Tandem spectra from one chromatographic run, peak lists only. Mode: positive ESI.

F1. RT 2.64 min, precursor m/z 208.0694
116.053|0.112,
134.063|0.161,
144.048|0.236,
148.043|0.088,
162.058|1.000,
163.061|0.070

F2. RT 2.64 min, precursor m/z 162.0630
89.043|0.419,
105.048|0.042,
106.068|0.063,
107.053|0.153,
116.054|1.000,
117.058|0.105,
133.055|0.091,
134.064|0.430,
144.048|0.798,
145.053|0.062

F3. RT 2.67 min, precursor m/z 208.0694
116.053|0.135,
134.064|0.174,
144.048|0.259,
148.043|0.083,
162.059|1.000,
163.062|0.064

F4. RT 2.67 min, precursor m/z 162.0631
89.043|0.375,
91.058|0.047,
106.069|0.064,
107.053|0.129,
116.053|1.000,
117.059|0.106,
133.056|0.073,
134.064|0.377,
144.048|0.585,
145.052|0.050

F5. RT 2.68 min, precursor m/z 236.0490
86.102|0.073,
103.057|0.048,
105.062|0.094,
116.053|0.212,
133.057|0.285,
134.063|0.264,
136.080|0.041,
144.049|0.273,
146.029|0.061,
146.063|0.061,
148.045|0.104,
160.044|0.080,
160.082|0.042,
161.051|0.438,
162.059|1.000,
163.062|0.161,
176.073|0.152,
178.053|0.367,
190.052|0.078,
192.038|0.081,
202.020|0.050,
208.009|0.068,
208.063|0.086,
210.048|0.128,
217.993|0.092,
220.029|0.087,
228.057|0.069

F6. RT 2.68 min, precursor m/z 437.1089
162.059|0.261,
190.053|0.040,
208.063|0.055,
230.045|1.000,
231.048|0.117,
264.020|0.062,
282.031|0.142

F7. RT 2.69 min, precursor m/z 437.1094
162.059|0.274,
190.052|0.042,
208.063|0.041,
230.045|1.000,
231.049|0.120,
264.020|0.063,
282.030|0.139

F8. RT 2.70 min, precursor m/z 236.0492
105.063|0.054,
107.053|0.059,
116.053|0.208,
120.085|0.043,
133.055|0.151,
134.063|0.163,
144.048|0.274,
146.063|0.091,
148.042|0.087,
160.042|0.043,
161.050|0.172,
162.058|1.000,
163.061|0.091,
163.980|0.045,
176.078|0.046,
178.052|0.102,
190.054|0.059,
192.036|0.063,
202.019|0.056,
207.973|0.040,
208.007|0.093,
208.064|0.042,
210.047|0.112,
217.992|0.072,
220.034|0.076,
226.017|0.077,
228.057|0.093,
233.983|0.072

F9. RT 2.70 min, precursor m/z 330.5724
144.048|0.052,
162.059|1.000,
163.062|0.098,
190.051|0.049,
202.020|0.063,
210.047|0.057,
220.032|0.083,
228.056|0.052,
238.042|0.149,
246.010|0.058,
254.036|0.069,
256.052|0.149,
264.021|0.145,
282.031|0.359,
283.035|0.041,
300.041|0.057

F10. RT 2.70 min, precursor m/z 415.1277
162.058|1.000,
163.061|0.100,
190.053|0.245,
208.063|0.402,
209.067|0.044

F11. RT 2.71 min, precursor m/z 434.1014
162.058|0.539,
163.061|0.052,
190.053|0.115,
208.063|0.149,
230.045|1.000,
231.048|0.043,
264.021|0.098,
282.030|0.250,
300.041|0.042

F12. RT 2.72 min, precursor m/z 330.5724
134.063|0.045,
144.048|0.041,
162.059|1.000,
163.061|0.092,
190.053|0.062,
192.037|0.042,
202.021|0.068,
210.047|0.066,
220.032|0.079,
228.057|0.058,
229.157|0.056,
238.042|0.136,
246.009|0.061,
254.037|0.072,
256.051|0.142,
264.021|0.164,
282.031|0.323,
300.043|0.055

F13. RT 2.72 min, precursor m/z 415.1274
162.059|1.000,
163.062|0.107,
190.053|0.243,
208.064|0.387,
209.067|0.044

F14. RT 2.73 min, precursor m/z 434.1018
162.058|0.519,
163.062|0.054,
190.053|0.102,
208.063|0.145,
230.045|1.000,
231.047|0.054,
246.010|0.043,
264.021|0.089,
282.031|0.234,
300.041|0.043

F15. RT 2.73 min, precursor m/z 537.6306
162.059|1.000,
163.061|0.116,
190.053|0.366,
191.056|0.046,
208.064|0.512,
209.067|0.061,
246.010|0.060,
264.020|0.174,
282.031|0.449,
283.035|0.055,
300.042|0.088,
328.037|0.064,
330.206|0.051,
453.062|0.657,
454.064|0.169,
471.073|0.268,
472.074|0.052

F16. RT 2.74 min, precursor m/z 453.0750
86.101|0.600,
87.106|0.058,
102.057|0.057,
110.074|0.276,
120.086|0.080,
129.106|0.080,
130.053|0.056,
132.107|0.106,
136.079|0.058,
147.080|0.086,
156.079|0.139,
159.080|0.046,
162.059|0.377,
163.063|0.048,
187.113|0.049,
190.053|0.121,
199.184|0.121,
202.025|0.055,
208.064|0.163,
209.142|0.069,
220.035|0.067,
225.098|0.064,
229.157|0.105,
237.138|0.048,
238.044|0.100,
244.132|0.161,
244.168|0.046,
245.121|0.085,
245.188|1.000,
246.016|0.171,
246.191|0.186,
256.053|0.125,
264.020|0.212,
282.030|0.708,
283.034|0.105,
300.043|0.126

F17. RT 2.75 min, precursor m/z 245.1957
69.076|0.068,
84.086|0.077,
85.033|0.088,
86.101|0.828,
116.054|0.062,
120.084|0.079,
134.063|0.094,
136.079|0.054,
144.049|0.137,
162.059|1.000,
163.061|0.050,
174.024|0.045,
192.036|0.099,
202.022|0.075,
208.034|0.049,
210.046|0.149,
218.015|0.065,
220.032|0.179,
228.058|0.123,
236.024|0.073,
238.040|0.233

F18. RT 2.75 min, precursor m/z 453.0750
70.072|0.063,
86.101|0.702,
87.104|0.045,
110.076|0.277,
116.075|0.050,
120.083|0.074,
129.105|0.044,
130.070|0.048,
130.091|0.048,
132.106|0.081,
136.081|0.084,
147.081|0.065,
147.117|0.049,
155.087|0.046,
156.078|0.076,
159.079|0.088,
162.059|0.519,
163.063|0.048,
167.088|0.043,
173.098|0.045,
175.119|0.061,
183.153|0.069,
190.052|0.079,
199.182|0.070,
208.065|0.121,
229.156|0.065,
230.046|0.061,
244.135|0.110,
245.120|0.104,
245.189|1.000,
246.012|0.092,
246.192|0.233,
256.053|0.070,
264.022|0.161,
282.031|0.562,
300.043|0.115

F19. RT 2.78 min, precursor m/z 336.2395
72.087|0.176,
84.086|0.089,
86.101|0.148,
99.097|0.107,
100.080|1.000,
101.084|0.089,
107.053|0.318,
110.076|0.150,
112.117|0.064,
116.075|0.042,
117.105|0.079,
119.057|0.043,
120.084|0.140,
129.106|0.105,
130.092|0.064,
132.106|0.056,
136.079|0.172,
144.069|0.047,
146.064|0.196,
147.062|0.073,
147.116|0.046,
149.065|0.058,
162.059|0.245,
170.095|0.077,
170.171|0.052,
171.153|0.401,
175.111|0.049,
188.039|0.055,
188.178|0.158,
190.053|0.050,
206.121|0.243,
220.138|0.244,
221.140|0.055,
282.031|0.045,
319.206|0.212,
320.208|0.047

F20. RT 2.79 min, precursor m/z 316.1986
70.071|0.277,
84.086|0.369,
86.100|0.961,
102.060|0.138,
110.076|1.000,
116.074|0.686,
120.084|0.372,
129.103|0.260,
130.086|0.188,
135.049|0.144,
136.080|0.208,
147.117|0.301,
156.070|0.105,
157.100|0.117,
157.138|0.103,
159.096|0.129,
166.098|0.129,
170.066|0.149,
173.132|0.436,
175.125|0.103,
178.065|0.184,
178.136|0.167,
182.055|0.287,
193.107|0.129,
211.090|0.164,
215.141|0.137,
222.090|0.113,
223.157|0.123,
225.103|0.106,
227.084|0.158,
235.123|0.222,
239.118|0.188,
255.089|0.110,
263.116|0.135,
275.117|0.113,
299.102|0.118

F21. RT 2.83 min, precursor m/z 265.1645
70.070|0.044,
72.086|0.211,
84.085|0.041,
103.058|0.133,
110.075|0.091,
116.074|0.150,
117.038|0.099,
120.085|1.000,
121.088|0.081,
145.032|0.356,
149.065|0.079,
162.058|0.044,
166.090|0.076,
177.058|0.451,
221.058|0.058

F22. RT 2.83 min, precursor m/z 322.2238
70.070|0.063,
84.086|0.108,
86.102|0.094,
110.075|0.137,
120.085|0.064,
128.111|0.056,
129.107|0.077,
130.091|0.064,
146.063|0.046,
151.126|0.970,
152.130|0.106,
162.060|0.044,
164.135|0.057,
188.074|0.042,
219.190|0.084,
232.083|0.123,
234.198|0.128,
235.183|0.376,
236.187|0.106,
236.211|0.063,
259.121|0.044,
260.125|0.143,
260.215|0.053,
276.209|0.214,
277.132|0.106,
277.209|0.047,
278.136|0.358,
278.226|1.000,
279.135|0.061,
279.227|0.129,
280.169|0.070,
280.203|0.436,
281.208|0.057,
303.130|0.117,
304.206|0.089,
320.156|0.071

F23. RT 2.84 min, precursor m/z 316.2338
70.071|0.056,
72.086|0.157,
84.085|0.064,
86.101|0.206,
110.075|0.267,
116.074|0.068,
120.084|0.045,
129.105|0.060,
130.067|0.044,
132.048|0.050,
132.084|0.058,
140.084|0.047,
150.059|0.093,
159.096|0.056,
166.066|0.046,
170.062|0.097,
171.153|0.178,
173.131|0.204,
187.092|0.049,
217.155|0.053,
230.093|0.047,
231.078|0.321,
233.143|0.106,
249.137|0.045,
259.122|0.376,
277.132|1.000,
284.117|0.163,
302.127|0.294

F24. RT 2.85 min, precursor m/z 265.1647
70.070|0.042,
72.086|0.186,
103.059|0.100,
116.074|0.171,
120.085|1.000,
121.088|0.084,
145.032|0.068,
166.091|0.076,
177.060|0.066

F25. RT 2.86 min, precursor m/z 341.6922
70.071|0.060,
72.086|0.057,
84.048|0.077,
84.085|0.060,
86.102|0.322,
95.063|0.054,
110.075|1.000,
116.073|0.066,
120.083|0.082,
122.076|0.068,
130.090|0.069,
136.080|0.083,
141.106|0.076,
147.117|0.083,
155.122|0.060,
156.081|0.097,
159.081|0.055,
162.058|0.136,
166.090|0.059,
176.084|0.061,
178.056|0.042,
201.128|0.091,
207.092|0.075,
212.098|0.042,
221.108|0.070,
235.084|0.055,
249.100|0.083,
252.114|0.065,
253.097|0.086,
262.142|0.052,
267.110|0.067,
288.110|0.070,
294.186|0.043,
306.124|0.149,
324.132|0.169

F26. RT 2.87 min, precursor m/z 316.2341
70.069|0.084,
72.086|0.144,
84.086|0.063,
86.101|0.227,
110.075|0.244,
111.059|0.062,
112.090|0.050,
116.075|0.091,
120.084|0.050,
130.068|0.074,
130.089|0.050,
132.048|0.043,
132.083|0.062,
147.116|0.048,
150.059|0.060,
151.066|0.062,
159.095|0.050,
159.117|0.140,
166.062|0.064,
167.086|0.046,
170.064|0.105,
171.152|0.112,
173.132|0.177,
187.088|0.054,
230.097|0.094,
231.079|0.344,
233.140|0.061,
239.115|0.045,
249.138|0.061,
257.105|0.050,
259.122|0.398,
263.115|0.046,
277.133|1.000,
278.133|0.054,
284.116|0.170,
302.128|0.291

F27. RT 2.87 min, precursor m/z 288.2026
70.071|0.238,
72.086|0.176,
84.049|0.088,
84.085|0.222,
86.101|1.000,
87.104|0.118,
103.058|0.063,
107.053|0.065,
110.074|0.205,
112.079|0.176,
116.075|0.681,
120.085|0.280,
127.092|0.063,
128.113|0.101,
129.106|0.532,
130.067|0.068,
130.091|0.241,
132.109|0.104,
136.077|0.075,
143.121|0.639,
144.126|0.082,
146.063|0.062,
147.048|0.061,
147.115|0.155,
156.081|0.216,
159.092|0.080,
160.095|0.062,
183.097|0.073,
185.097|0.070,
187.109|0.064,
215.103|0.177,
217.108|0.308,
223.089|0.082,
244.168|0.059,
271.167|0.087,
286.101|0.084

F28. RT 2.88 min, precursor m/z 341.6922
70.071|0.091,
84.049|0.051,
84.086|0.089,
86.100|0.394,
110.075|1.000,
111.078|0.055,
116.073|0.082,
120.085|0.079,
127.091|0.070,
129.107|0.093,
130.090|0.102,
136.080|0.111,
137.064|0.055,
141.106|0.098,
147.117|0.088,
155.122|0.086,
156.080|0.114,
159.081|0.060,
162.059|0.286,
167.074|0.071,
175.124|0.053,
176.088|0.076,
178.055|0.071,
181.107|0.050,
190.052|0.059,
200.143|0.061,
221.104|0.106,
244.169|0.067,
249.097|0.060,
252.109|0.070,
253.096|0.076,
267.112|0.073,
295.095|0.055,
306.123|0.137,
324.132|0.092,
339.204|0.052

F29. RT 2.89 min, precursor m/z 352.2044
70.071|0.115,
84.085|0.212,
86.101|1.000,
88.043|0.052,
110.076|0.133,
120.084|0.146,
123.047|0.049,
129.106|0.273,
130.071|0.055,
130.091|0.097,
136.080|0.645,
141.106|0.113,
143.122|0.392,
146.067|0.092,
147.116|0.109,
152.075|0.051,
156.084|0.109,
156.106|0.197,
157.103|0.049,
165.058|0.377,
169.100|0.063,
171.118|0.053,
173.132|0.107,
175.120|0.067,
182.084|0.383,
187.146|0.189,
193.100|0.161,
201.127|0.343,
202.131|0.062,
203.108|0.051,
209.096|0.071,
215.142|0.109,
227.108|0.055,
239.106|0.157,
244.132|0.047,
261.157|0.079

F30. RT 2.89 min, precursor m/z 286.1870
70.070|0.290,
72.085|0.198,
84.087|0.182,
86.100|1.000,
87.103|0.095,
110.075|0.399,
116.075|0.500,
120.085|0.556,
128.109|0.116,
129.105|0.441,
130.069|0.169,
130.089|0.179,
132.084|0.145,
136.081|0.090,
142.091|0.089,
143.121|0.865,
144.083|0.091,
146.063|0.090,
147.115|0.122,
155.078|0.091,
156.073|0.208,
157.068|0.121,
159.095|0.272,
170.068|0.104,
171.093|0.419,
175.124|0.111,
184.086|0.097,
185.098|0.106,
186.106|0.262,
187.111|0.111,
195.093|0.088,
214.102|0.665,
215.104|0.219,
217.107|0.175,
242.093|0.136,
260.104|0.128

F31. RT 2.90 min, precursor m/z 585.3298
86.101|0.105,
98.065|0.095,
116.074|0.070,
126.059|0.132,
183.150|0.056,
187.112|0.072,
194.122|0.101,
195.117|0.063,
201.125|0.071,
212.131|0.190,
213.128|0.681,
214.129|0.081,
230.142|0.567,
231.144|0.096,
248.151|0.343,
249.155|0.056,
261.163|0.149,
289.158|0.097,
291.173|0.269,
309.183|0.728,
310.179|1.000,
311.182|0.258,
319.169|0.151,
327.194|0.079,
336.155|0.058,
337.175|0.165,
355.187|0.096,
423.264|0.060,
501.274|0.300,
502.276|0.090,
531.285|0.312,
532.288|0.120,
549.294|0.601,
550.297|0.192,
567.304|0.186,
568.301|0.086

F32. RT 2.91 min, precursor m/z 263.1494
70.070|0.079,
103.058|0.120,
116.075|0.249,
120.085|1.000,
121.089|0.067

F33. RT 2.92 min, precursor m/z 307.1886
70.070|1.000,
84.085|0.237,
86.101|0.356,
110.075|0.323,
112.091|0.880,
116.074|0.159,
120.085|0.077,
128.074|0.083,
129.107|0.094,
130.070|0.079,
130.089|0.111,
136.082|0.102,
137.063|0.394,
138.069|0.069,
144.085|0.080,
146.031|0.143,
146.064|0.126,
147.116|0.101,
150.059|0.141,
156.081|0.100,
162.060|0.171,
168.083|0.077,
170.099|0.193,
175.123|0.240,
176.087|0.071,
200.117|0.070,
203.036|0.335,
221.048|0.298,
221.103|0.076,
221.167|0.082,
223.155|0.100,
264.212|0.103,
267.110|0.087,
272.177|0.095,
274.110|0.069,
305.149|0.075

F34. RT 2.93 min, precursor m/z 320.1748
72.085|0.145,
84.085|0.059,
86.101|0.241,
87.060|0.053,
110.075|0.149,
114.094|0.164,
120.083|0.078,
129.106|0.040,
136.078|0.167,
137.064|0.058,
143.122|0.097,
150.062|0.083,
151.128|0.052,
156.080|0.078,
159.117|1.000,
160.119|0.087,
162.060|0.042,
173.132|0.093,
259.117|0.048,
277.132|0.178

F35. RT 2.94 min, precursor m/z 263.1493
70.070|0.074,
103.058|0.117,
110.075|0.045,
116.074|0.287,
120.084|1.000,
121.087|0.086

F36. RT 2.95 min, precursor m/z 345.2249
70.070|0.140,
72.087|0.193,
84.085|0.264,
86.101|1.000,
110.028|0.143,
110.074|0.305,
116.075|0.194,
127.091|0.599,
129.107|0.255,
130.089|0.275,
132.048|0.599,
132.106|0.140,
136.078|0.187,
141.106|0.798,
142.092|0.129,
147.116|0.253,
152.074|0.541,
155.123|0.200,
157.104|0.146,
158.094|0.199,
169.101|0.364,
173.097|0.228,
175.120|0.148,
183.114|0.250,
186.127|0.874,
187.112|0.329,
198.078|0.228,
201.126|0.291,
203.107|0.149,
215.111|0.259,
215.142|0.135,
229.122|0.135,
232.136|0.151,
244.111|0.344,
329.116|0.232,
330.122|0.772

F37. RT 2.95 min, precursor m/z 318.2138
70.070|0.072,
72.086|0.189,
84.085|0.126,
86.101|0.319,
87.060|0.044,
102.096|0.763,
103.097|0.053,
110.076|0.223,
114.096|0.135,
115.044|0.056,
115.092|0.042,
116.076|0.102,
120.085|0.106,
123.121|0.332,
128.110|0.095,
129.108|0.060,
136.079|0.094,
143.122|0.051,
146.065|0.063,
147.116|0.042,
150.061|0.060,
159.117|1.000,
160.121|0.065,
170.064|0.053,
173.131|0.364,
174.132|0.046,
180.103|0.041,
187.107|0.045,
195.095|0.046,
239.155|0.115,
259.120|0.044,
277.130|0.113,
316.215|0.097

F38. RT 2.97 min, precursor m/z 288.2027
72.086|0.379,
86.101|0.342,
110.075|0.083,
120.085|0.042,
129.106|1.000,
130.109|0.062,
132.105|0.110,
143.122|0.169,
157.100|0.050,
170.099|0.077,
216.103|0.047

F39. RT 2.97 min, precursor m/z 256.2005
96.086|0.073,
108.084|0.042,
110.074|0.086,
110.100|0.054,
120.084|0.065,
202.163|0.064,
220.173|0.581,
221.174|0.083,
225.057|0.125,
238.183|1.000,
239.186|0.114

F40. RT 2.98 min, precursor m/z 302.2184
70.070|0.077,
72.086|0.595,
84.085|0.084,
86.101|0.392,
110.075|0.224,
120.085|0.070,
129.107|0.082,
130.071|0.045,
130.091|0.077,
132.105|0.084,
136.081|0.053,
137.062|0.042,
143.122|1.000,
144.085|0.051,
144.107|0.046,
144.125|0.074,
145.033|0.060,
156.082|0.102,
157.138|0.142,
170.064|0.052,
171.116|0.066,
175.122|0.081,
189.128|0.045,
195.095|0.565,
196.100|0.082,
207.092|0.091,
214.099|0.046,
224.097|0.048,
225.102|0.058,
231.175|0.068,
267.113|0.042,
285.126|0.184

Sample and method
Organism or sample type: Mus musculus
Instrument: impact
Time: day 90 post-infection
Method: LC-MS C18 positive ESI, maXis Impact
Treatment: uninfected control
Extract: 50% methanol
Material: feces
Latitude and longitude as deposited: 32.84 N, 117.26 W
Infection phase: post
Health: healthy
